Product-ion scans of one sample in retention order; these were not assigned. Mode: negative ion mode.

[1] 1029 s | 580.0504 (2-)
60.963 [10.68]
64.771 [6.60]
104.470 [6.22]
151.724 [6.72]
205.507 [6.14]
214.922 [24.93]
214.949 [28.39]
243.149 [7.07]
304.793 [5.59]
393.258 [6.14]
439.999 [6.61]
580.051 [100.00]
593.047 [6.37]

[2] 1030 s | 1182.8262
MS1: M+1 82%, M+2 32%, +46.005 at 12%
88.879 [92.29]
91.047 [96.78]
255.210 [92.43]
505.184 [100.00]

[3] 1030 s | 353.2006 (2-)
56.761 [2.38]
58.407 [2.67]
61.010 [4.11]
64.957 [2.84]
96.959 [35.06]
114.457 [2.40]
123.992 [2.83]
216.494 [4.57]
253.571 [2.91]
266.986 [8.66]
270.649 [2.54]
302.188 [4.79]
312.990 [4.37]
333.000 [4.07]
353.201 [100.00]

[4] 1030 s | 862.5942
61.009 [100.00]
76.078 [62.75]
131.004 [56.02]
213.014 [74.79]
287.327 [57.35]

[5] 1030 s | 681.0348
71.040 [24.02]
85.094 [26.39]
131.115 [25.56]
132.961 [24.02]
166.990 [31.59]
173.092 [26.15]
216.195 [100.00]
356.971 [26.25]
393.408 [23.29]
427.382 [29.98]
452.035 [41.63]
646.448 [33.13]
681.037 [54.64]

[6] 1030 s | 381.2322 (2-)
55.901 [9.04]
58.035 [9.20]
60.783 [9.66]
60.786 [12.08]
61.245 [8.70]
66.981 [10.39]
96.959 [24.48]
99.796 [8.59]
138.065 [8.47]
144.656 [11.51]
146.384 [9.85]
190.871 [10.27]
216.202 [47.58]
236.977 [9.18]
302.194 [11.10]
340.981 [21.35]
381.231 [100.00]

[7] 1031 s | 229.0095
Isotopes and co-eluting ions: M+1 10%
229.009 [100.00]

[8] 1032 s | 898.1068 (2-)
159.567 [21.56]
221.332 [24.43]
227.201 [100.00]
393.754 [26.66]
609.283 [24.73]
679.410 [35.01]
703.181 [27.83]

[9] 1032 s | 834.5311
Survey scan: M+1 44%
60.888 [86.23]
98.081 [47.78]
117.945 [43.87]
152.995 [59.47]
217.047 [46.88]
283.265 [100.00]
539.804 [55.57]
583.155 [54.35]
709.161 [47.66]

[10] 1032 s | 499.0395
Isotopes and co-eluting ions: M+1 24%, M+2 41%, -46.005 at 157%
60.887 [17.68]
63.972 [18.27]
80.984 [22.16]
81.112 [17.53]
453.033 [100.00]

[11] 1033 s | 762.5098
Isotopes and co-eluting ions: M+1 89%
68.739 [21.67]
77.900 [22.58]
97.264 [21.63]
216.042 [100.00]
255.232 [31.49]

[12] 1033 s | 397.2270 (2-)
61.011 [14.34]
67.121 [9.66]
96.959 [57.28]
129.475 [8.52]
192.654 [8.83]
214.969 [9.89]
238.157 [9.23]
302.189 [16.94]
376.984 [13.88]
397.225 [100.00]

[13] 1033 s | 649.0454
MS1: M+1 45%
179.851 [10.83]
217.225 [50.10]
302.199 [14.72]
329.283 [12.96]
347.892 [13.05]
412.859 [12.45]
435.020 [20.31]
439.955 [12.56]
649.044 [100.00]

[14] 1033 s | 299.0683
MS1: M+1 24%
116.995 [6.18]
204.989 [6.01]
213.014 [12.28]
217.202 [12.83]
238.993 [7.80]
257.022 [100.00]
278.984 [51.56]
299.068 [44.07]

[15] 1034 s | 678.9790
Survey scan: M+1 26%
61.015 [7.24]
166.992 [100.00]
314.986 [18.74]
678.980 [10.89]

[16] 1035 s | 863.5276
61.007 [79.59]
135.073 [34.43]
171.962 [45.33]
213.014 [100.00]
233.089 [37.99]
262.263 [40.32]
756.595 [45.19]

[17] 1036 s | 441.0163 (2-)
57.818 [5.16]
60.718 [5.75]
60.721 [11.44]
68.166 [6.48]
96.959 [12.56]
100.426 [5.57]
112.018 [5.96]
115.846 [5.32]
128.300 [5.73]
145.855 [5.09]
175.001 [5.90]
217.256 [22.50]
224.871 [6.37]
302.228 [5.81]
380.976 [5.95]
441.018 [100.00]

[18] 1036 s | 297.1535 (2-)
91.442 [1.92]
92.927 [1.84]
154.711 [2.18]
157.292 [1.96]
183.012 [9.75]
217.245 [7.81]
228.988 [3.66]
236.996 [1.86]
256.984 [6.52]
276.989 [8.20]
297.153 [100.00]

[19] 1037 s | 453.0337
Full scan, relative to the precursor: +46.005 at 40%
61.008 [10.11]
61.011 [9.40]
68.900 [8.77]
113.854 [8.72]
143.010 [27.69]
213.014 [51.86]
453.035 [100.00]

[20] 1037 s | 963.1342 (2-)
210.018 [77.39]
217.054 [26.27]
218.926 [71.09]
218.948 [26.05]
227.202 [100.00]
352.211 [26.07]
726.928 [44.29]
849.529 [38.75]
925.515 [27.29]

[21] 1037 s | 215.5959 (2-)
54.220 [25.09]
60.738 [38.11]
75.580 [24.23]
94.477 [25.43]
118.089 [26.00]
125.873 [43.17]
128.995 [35.57]
133.415 [23.54]
155.022 [26.41]
166.991 [75.44]
178.324 [25.84]
194.987 [100.00]
195.006 [37.47]
239.229 [28.27]

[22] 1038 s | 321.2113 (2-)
51.234 [2.57]
60.738 [4.42]
95.112 [2.33]
96.959 [49.58]
101.279 [2.56]
153.089 [2.80]
156.916 [2.51]
190.459 [2.70]
216.885 [7.86]
236.642 [3.14]
252.989 [4.13]
254.985 [5.07]
272.997 [3.24]
280.984 [5.25]
300.991 [8.90]
321.211 [100.00]

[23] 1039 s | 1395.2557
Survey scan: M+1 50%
118.249 [97.51]
139.430 [95.61]
167.295 [83.40]
340.868 [86.91]
344.342 [97.66]
1353.142 [100.00]

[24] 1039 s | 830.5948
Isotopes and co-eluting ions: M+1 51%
61.008 [100.00]
279.232 [46.73]
403.340 [39.62]
703.777 [37.94]

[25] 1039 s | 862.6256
61.005 [100.00]
64.983 [56.39]
82.929 [48.56]
148.830 [60.99]
154.179 [51.32]
213.013 [85.37]
410.085 [56.00]
713.128 [54.76]
747.632 [57.91]

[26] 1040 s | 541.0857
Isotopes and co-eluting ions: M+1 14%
195.023 [6.71]
213.014 [79.54]
257.005 [7.33]
497.095 [100.00]

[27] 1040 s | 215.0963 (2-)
54.392 [13.61]
60.690 [18.00]
68.214 [14.08]
77.574 [13.96]
90.325 [12.92]
116.994 [13.28]
120.472 [13.21]
125.873 [25.54]
128.995 [29.30]
165.164 [13.03]
166.992 [58.71]
194.987 [100.00]
195.006 [23.67]
217.955 [41.76]

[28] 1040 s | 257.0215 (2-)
58.470 [8.75]
60.131 [11.03]
60.749 [10.06]
69.440 [11.24]
71.287 [8.87]
73.816 [11.52]
113.608 [8.95]
125.851 [9.59]
165.944 [9.26]
190.992 [10.28]
213.014 [100.00]
216.696 [47.80]
216.990 [31.93]
228.988 [11.04]

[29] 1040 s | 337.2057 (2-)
60.310 [3.37]
60.748 [3.71]
96.959 [29.96]
118.476 [3.81]
136.249 [3.53]
153.468 [3.57]
185.680 [3.37]
216.678 [8.17]
266.988 [6.85]
276.989 [4.64]
296.998 [5.73]
316.981 [24.08]
337.206 [100.00]

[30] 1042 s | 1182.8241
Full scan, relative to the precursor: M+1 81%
82.840 [18.31]
216.507 [100.00]
293.488 [20.31]
332.450 [19.60]
365.524 [18.01]
370.664 [20.46]

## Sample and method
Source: Mus musculus
Mass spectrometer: Thermo Q Exactive HF-X Orbitrap
Method: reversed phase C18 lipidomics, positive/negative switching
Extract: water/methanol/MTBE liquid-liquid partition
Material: liver
Strain: C57BL/6J
Genotype: wild type
This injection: experimental factor(s): p53 +/+
Data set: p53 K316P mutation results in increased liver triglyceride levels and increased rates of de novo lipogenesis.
